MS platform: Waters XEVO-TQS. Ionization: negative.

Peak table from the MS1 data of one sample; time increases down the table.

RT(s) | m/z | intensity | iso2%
93 | 326.369 | 3.1e6 | -
96 | 450.237 | 8.3e6 | -
96 | 478.211 | 7.8e6 | -
96 | 479.171 | 2.9e6 | -
99 | 478.083 | 7.8e6 | -
99 | 451.070 | 4.7e6 | -
99 | 201.214 | 3.3e6 | -
101 | 325.921 | 4.0e6 | -
101 | 326.113 | 3.8e6 | -
101 | 478.851 | 3.7e6 | -
101 | 478.915 | 2.6e6 | -
101 | 337.252 | 2.6e6 | -
101 | 294.297 | 2.5e6 | -
101 | 364.907 | 2.4e6 | -
101 | 294.745 | 2.0e6 | -
104 | 450.109 | 9.7e6 | -
104 | 450.430 | 7.4e6 | -
104 | 478.339 | 6.8e6 | -
104 | 450.750 | 4.9e6 | -
104 | 311.966 | 3.2e6 | -
107 | 478.403 | 8.4e6 | -
107 | 450.558 | 7.1e6 | -
107 | 451.262 | 3.9e6 | -
107 | 310.429 | 3.1e6 | -
107 | 254.542 | 3.0e6 | -
107 | 365.227 | 2.5e6 | -
107 | 200.894 | 2.5e6 | -
109 | 450.302 | 8.5e6 | -
109 | 311.710 | 3.2e6 | -
109 | 298.906 | 3.0e6 | -
109 | 127.845 | 2.7e6 | -
114 | 151.213 | 7.3e6 | -
114 | 477.955 | 6.5e6 | -
114 | 477.827 | 5.6e6 | -
114 | 128.037 | 4.8e6 | -
114 | 127.909 | 4.8e6 | -
117 | 223.621 | 1.3e7 | -
117 | 221.892 | 9.0e6 | -
117 | 150.637 | 5.9e6 | -
117 | 225.349 | 5.7e6 | -
117 | 226.117 | 4.7e6 | -
117 | 225.221 | 3.6e6 | -
117 | 339.621 | 3.1e6 | -
117 | 127.588 | 2.8e6 | -
117 | 123.299 | 2.8e6 | -
120 | 199.677 | 1.4e7 | -
120 | 199.997 | 1.3e7 | -
120 | 199.549 | 1.3e7 | -
120 | 198.141 | 1.3e7 | -
120 | 199.613 | 1.2e7 | -
120 | 182.840 | 1.2e7 | -
120 | 196.092 | 1.2e7 | -
120 | 195.260 | 1.2e7 | -
120 | 200.061 | 9.7e6 | -
120 | 221.764 | 9.1e6 | -
120 | 199.357 | 8.7e6 | -
120 | 182.968 | 8.4e6 | -
120 | 198.205 | 7.7e6 | -
120 | 199.293 | 7.2e6 | -
120 | 197.180 | 6.9e6 | -
120 | 200.125 | 6.6e6 | -
120 | 160.560 | 6.2e6 | -
120 | 196.220 | 5.2e6 | -
120 | 225.285 | 4.5e6 | -
120 | 127.973 | 4.2e6 | -
120 | 160.432 | 3.9e6 | -
120 | 127.781 | 3.8e6 | -
122 | 223.557 | 1.2e7 | -
122 | 223.301 | 1.1e7 | -
122 | 225.669 | 1.1e7 | -
122 | 222.020 | 1.0e7 | -
122 | 225.733 | 1.0e7 | -
122 | 224.069 | 9.8e6 | -
122 | 225.989 | 9.2e6 | -
122 | 225.605 | 8.7e6 | -
122 | 225.861 | 8.3e6 | -
122 | 225.541 | 8.0e6 | -
122 | 162.929 | 7.9e6 | -
122 | 162.481 | 7.7e6 | -
122 | 162.609 | 7.6e6 | -
122 | 225.925 | 7.5e6 | -
122 | 225.797 | 7.2e6 | -
122 | 161.008 | 7.0e6 | -
122 | 162.673 | 6.5e6 | -
122 | 162.801 | 6.2e6 | -
122 | 160.944 | 5.7e6 | -
122 | 160.688 | 5.7e6 | -
122 | 221.316 | 5.5e6 | -
122 | 225.413 | 5.5e6 | -
122 | 161.136 | 5.1e6 | -
122 | 163.057 | 4.9e6 | -
122 | 160.496 | 4.7e6 | -
122 | 221.252 | 4.2e6 | -
122 | 223.172 | 3.9e6 | -
122 | 163.121 | 3.9e6 | -
122 | 224.197 | 3.7e6 | -
122 | 162.289 | 3.4e6 | -
122 | 127.717 | 3.1e6 | -
125 | 223.493 | 1.3e7 | -
125 | 221.636 | 1.2e7 | -
125 | 223.429 | 1.2e7 | -
125 | 221.700 | 1.2e7 | -
125 | 221.572 | 1.2e7 | -
125 | 223.365 | 1.1e7 | -
125 | 221.956 | 1.1e7 | -
125 | 221.508 | 9.9e6 | -
125 | 223.237 | 9.3e6 | -
125 | 224.133 | 9.2e6 | -
125 | 221.444 | 8.1e6 | -
125 | 162.993 | 7.2e6 | -
125 | 222.084 | 7.2e6 | -
125 | 221.380 | 7.1e6 | -
125 | 163.185 | 3.9e6 | -
128 | 135.015 | 1.4e7 | -
128 | 132.518 | 7.1e6 | -
128 | 134.311 | 6.6e6 | -
128 | 132.390 | 5.9e6 | -
128 | 136.488 | 5.7e6 | -
128 | 162.865 | 5.3e6 | -
128 | 136.808 | 5.2e6 | -
128 | 136.616 | 5.0e6 | -
128 | 136.680 | 4.1e6 | -
128 | 137.000 | 4.0e6 | -
128 | 136.552 | 3.8e6 | -
128 | 257.743 | 2.4e6 | -
130 | 137.128 | 4.7e6 | -
130 | 403.956 | 2.3e6 | -
130 | 430.329 | 2.1e6 | -
130 | 94.744 | 2.0e6 | -
130 | 92.631 | 1.9e6 | -
130 | 326.305 | 1.7e6 | -
133 | 132.646 | 7.9e6 | -
133 | 402.355 | 2.9e6 | -
133 | 430.009 | 2.0e6 | -
133 | 401.971 | 1.9e6 | -
136 | 402.035 | 3.2e6 | -
136 | 401.907 | 2.4e6 | -
136 | 401.779 | 2.4e6 | -
136 | 402.291 | 2.1e6 | -
136 | 94.808 | 1.9e6 | -
136 | 429.945 | 1.5e6 | -
136 | 144.811 | 1.3e6 | -
138 | 403.700 | 2.9e6 | -
138 | 92.695 | 2.8e6 | -
138 | 401.651 | 2.4e6 | -
138 | 403.892 | 1.9e6 | -
138 | 430.265 | 1.7e6 | -
141 | 402.227 | 2.1e6 | -
141 | 58.442 | 1.9e6 | -
141 | 404.084 | 1.9e6 | -
143 | 134.695 | 1.4e7 | -
143 | 132.966 | 1.4e7 | -
143 | 134.951 | 1.3e7 | -
143 | 134.887 | 1.2e7 | -
143 | 134.823 | 1.2e7 | -
143 | 135.079 | 1.1e7 | -
143 | 134.567 | 1.0e7 | -
143 | 135.015 | 1.0e7 | -
143 | 134.503 | 9.9e6 | -
143 | 135.143 | 9.6e6 | -
143 | 134.439 | 7.9e6 | -
143 | 134.375 | 7.0e6 | -
143 | 160.816 | 6.7e6 | -
143 | 160.880 | 6.4e6 | -
143 | 137.064 | 5.3e6 | -
143 | 161.072 | 4.2e6 | -
146 | 195.196 | 7.0e6 | -
146 | 160.624 | 5.8e6 | -
146 | 160.752 | 4.8e6 | -
146 | 136.872 | 4.2e6 | -
146 | 127.460 | 3.7e6 | -
146 | 164.593 | 3.6e6 | -
146 | 311.646 | 2.9e6 | -
146 | 165.042 | 2.5e6 | -
149 | 199.805 | 1.4e7 | -
149 | 223.813 | 1.4e7 | -
149 | 199.869 | 1.4e7 | -
149 | 198.141 | 1.4e7 | -
149 | 223.429 | 1.4e7 | -
149 | 125.988 | 1.3e7 | -
149 | 199.677 | 1.3e7 | -
149 | 195.324 | 1.3e7 | -
149 | 123.555 | 1.3e7 | -
149 | 199.997 | 1.2e7 | -
149 | 196.092 | 1.2e7 | -
149 | 197.244 | 1.2e7 | -
149 | 199.933 | 1.1e7 | -
149 | 124.131 | 1.1e7 | -
149 | 199.357 | 9.7e6 | -
149 | 200.125 | 9.2e6 | -
149 | 200.061 | 8.6e6 | -
149 | 195.260 | 7.9e6 | -
149 | 179.318 | 7.8e6 | -
149 | 225.477 | 7.7e6 | -
149 | 199.421 | 7.4e6 | -
149 | 198.205 | 7.2e6 | -
149 | 225.413 | 6.2e6 | -
149 | 199.293 | 6.1e6 | -
149 | 197.180 | 6.0e6 | -
149 | 224.133 | 5.7e6 | -
149 | 225.349 | 4.9e6 | -
149 | 151.021 | 4.7e6 | -
149 | 221.252 | 4.6e6 | -
149 | 201.854 | 3.7e6 | -
149 | 178.486 | 3.4e6 | -
149 | 212.161 | 3.4e6 | -
149 | 128.101 | 3.0e6 | -
149 | 123.299 | 3.0e6 | -
151 | 125.860 | 1.4e7 | -
151 | 223.621 | 1.3e7 | -
151 | 223.685 | 1.3e7 | -
151 | 223.877 | 1.3e7 | -
151 | 125.668 | 1.3e7 | -
151 | 223.941 | 1.2e7 | -
151 | 223.557 | 1.2e7 | -
151 | 126.052 | 1.1e7 | -
151 | 123.491 | 9.9e6 | -
151 | 123.427 | 9.9e6 | -
151 | 124.195 | 9.5e6 | -
151 | 125.540 | 9.4e6 | -
151 | 223.365 | 9.1e6 | -
151 | 125.412 | 6.0e6 | -
151 | 223.237 | 5.8e6 | -
151 | 196.156 | 5.8e6 | -
151 | 478.147 | 5.3e6 | -
151 | 151.085 | 5.3e6 | -
151 | 179.382 | 5.2e6 | -
151 | 256.014 | 5.1e6 | -
151 | 255.886 | 5.0e6 | -
151 | 196.220 | 4.0e6 | -
151 | 255.822 | 3.7e6 | -
151 | 297.434 | 3.3e6 | -
151 | 201.278 | 3.1e6 | -
154 | 125.732 | 1.3e7 | -
154 | 224.005 | 1.1e7 | -
154 | 125.348 | 6.0e6 | -
154 | 151.149 | 5.5e6 | -
154 | 222.148 | 3.9e6 | -
154 | 325.857 | 1.8e6 | -
157 | 126.116 | 1.1e7 | -
157 | 178.870 | 1.1e7 | -
157 | 125.604 | 9.5e6 | -
157 | 179.062 | 9.1e6 | -
157 | 225.861 | 8.9e6 | -
157 | 225.925 | 8.3e6 | -
157 | 222.020 | 7.7e6 | -
157 | 225.989 | 7.2e6 | -
157 | 125.476 | 7.0e6 | -
157 | 225.797 | 6.4e6 | -
157 | 227.462 | 4.1e6 | -
157 | 478.403 | 4.0e6 | -
157 | 201.214 | 3.6e6 | -
157 | 451.198 | 3.3e6 | -
157 | 227.334 | 1.9e6 | -
159 | 223.749 | 1.4e7 | -
159 | 125.796 | 1.3e7 | -
159 | 116.704 | 1.3e7 | -
159 | 221.764 | 1.3e7 | -
159 | 221.828 | 1.2e7 | -
159 | 221.956 | 1.1e7 | -
159 | 225.605 | 1.0e7 | -
159 | 126.180 | 1.0e7 | -
159 | 221.700 | 9.9e6 | -
159 | 221.636 | 9.4e6 | -
159 | 224.069 | 9.3e6 | -
159 | 221.892 | 9.2e6 | -
159 | 223.301 | 9.1e6 | -
159 | 221.444 | 9.0e6 | -
159 | 178.934 | 8.8e6 | -
159 | 178.806 | 8.7e6 | -
159 | 225.541 | 8.5e6 | -
159 | 221.572 | 8.3e6 | -
159 | 221.380 | 7.9e6 | -
159 | 221.508 | 7.8e6 | -
159 | 225.733 | 7.5e6 | -
159 | 222.084 | 7.2e6 | -
159 | 225.669 | 7.2e6 | -
159 | 123.363 | 7.2e6 | -
159 | 221.316 | 5.8e6 | -
159 | 225.285 | 5.7e6 | -
159 | 226.053 | 5.6e6 | -
159 | 312.798 | 4.9e6 | -
159 | 223.172 | 4.9e6 | -
159 | 226.117 | 4.3e6 | -
159 | 314.718 | 4.0e6 | -
159 | 478.659 | 3.0e6 | -
159 | 450.878 | 2.2e6 | -
162 | 312.478 | 5.4e6 | -
162 | 200.894 | 3.3e6 | -
162 | 225.221 | 2.8e6 | -
162 | 200.701 | 2.6e6 | -
162 | 312.030 | 2.2e6 | -
162 | 254.542 | 2.1e6 | -
165 | 310.813 | 9.0e6 | -
165 | 312.734 | 6.0e6 | -
165 | 150.957 | 5.8e6 | -
165 | 146.923 | 5.1e6 | -
165 | 150.765 | 4.3e6 | -
165 | 314.782 | 4.2e6 | -
165 | 256.398 | 3.5e6 | -
165 | 314.270 | 3.5e6 | -
165 | 141.417 | 3.3e6 | -
165 | 146.859 | 3.3e6 | -
165 | 151.341 | 2.5e6 | -
165 | 256.526 | 2.1e6 | -
167 | 179.254 | 7.5e6 | -
167 | 310.621 | 7.4e6 | -
167 | 312.606 | 6.1e6 | -
167 | 312.286 | 6.0e6 | -
167 | 312.222 | 5.6e6 | -
167 | 312.350 | 5.5e6 | -
167 | 312.158 | 5.1e6 | -
167 | 116.384 | 4.9e6 | -
167 | 312.542 | 4.9e6 | -
167 | 314.462 | 4.3e6 | -
167 | 127.524 | 3.2e6 | -
167 | 214.146 | 2.5e6 | -
167 | 313.054 | 2.5e6 | -
167 | 450.750 | 2.4e6 | -
167 | 315.039 | 2.3e6 | -
167 | 218.499 | 1.8e6 | -
170 | 116.512 | 9.5e6 | -
170 | 179.126 | 8.8e6 | -
170 | 178.742 | 7.4e6 | -
170 | 310.557 | 6.3e6 | -
170 | 214.210 | 5.3e6 | -
170 | 312.926 | 5.3e6 | -
170 | 314.590 | 4.8e6 | -
170 | 312.414 | 4.7e6 | -
170 | 314.847 | 3.7e6 | -
170 | 312.094 | 3.7e6 | -
170 | 326.241 | 2.7e6 | -
170 | 310.429 | 2.6e6 | -
170 | 316.703 | 2.4e6 | -
170 | 316.447 | 1.8e6 | -
172 | 213.185 | 9.2e6 | -
172 | 116.448 | 8.2e6 | -
172 | 178.614 | 6.8e6 | -
172 | 178.550 | 6.7e6 | -
172 | 312.862 | 6.4e6 | -
172 | 151.213 | 5.9e6 | -
172 | 314.654 | 4.8e6 | -
172 | 314.398 | 4.8e6 | -
172 | 146.795 | 4.2e6 | -
172 | 147.115 | 4.1e6 | -
172 | 146.987 | 3.6e6 | -
172 | 314.975 | 3.5e6 | -
172 | 325.601 | 3.1e6 | -
172 | 179.447 | 3.1e6 | -
172 | 128.165 | 2.8e6 | -
172 | 146.603 | 2.4e6 | -
175 | 117.153 | 1.3e7 | -
175 | 215.170 | 8.9e6 | -
175 | 314.910 | 4.7e6 | -
175 | 127.652 | 3.7e6 | -
175 | 305.116 | 3.6e6 | -
175 | 301.915 | 3.5e6 | -
175 | 200.765 | 3.2e6 | -
175 | 218.051 | 2.3e6 | -
178 | 212.353 | 9.9e6 | -
178 | 303.259 | 4.9e6 | -
178 | 200.637 | 4.5e6 | -
178 | 294.937 | 4.1e6 | -
178 | 305.564 | 4.0e6 | -
178 | 303.195 | 3.9e6 | -
178 | 314.206 | 3.2e6 | -
178 | 301.403 | 3.1e6 | -
178 | 451.134 | 2.0e6 | -
178 | 298.522 | 2.0e6 | -
180 | 212.417 | 1.3e7 | -
180 | 116.576 | 1.1e7 | -
180 | 117.281 | 6.7e6 | -
180 | 215.234 | 5.8e6 | -
180 | 126.244 | 4.6e6 | -
180 | 216.258 | 4.5e6 | -
180 | 312.990 | 3.8e6 | -
180 | 305.756 | 3.8e6 | -
180 | 314.334 | 3.7e6 | -
180 | 292.697 | 3.1e6 | -
180 | 301.339 | 3.1e6 | -
180 | 298.714 | 2.8e6 | -
180 | 365.227 | 2.4e6 | -
180 | 326.049 | 2.2e6 | -
183 | 212.481 | 1.4e7 | -
183 | 150.637 | 4.9e6 | -
183 | 294.617 | 4.7e6 | -
183 | 303.644 | 4.3e6 | -
183 | 292.441 | 3.9e6 | -
183 | 304.028 | 3.7e6 | -
183 | 305.500 | 3.6e6 | -
183 | 305.884 | 3.3e6 | -
183 | 301.595 | 3.2e6 | -
183 | 292.825 | 3.2e6 | -
183 | 295.001 | 3.1e6 | -
183 | 302.043 | 2.7e6 | -
183 | 218.755 | 2.6e6 | -
183 | 292.505 | 2.4e6 | -
186 | 140.713 | 1.4e7 | -
186 | 140.777 | 1.4e7 | -
186 | 214.402 | 1.4e7 | -
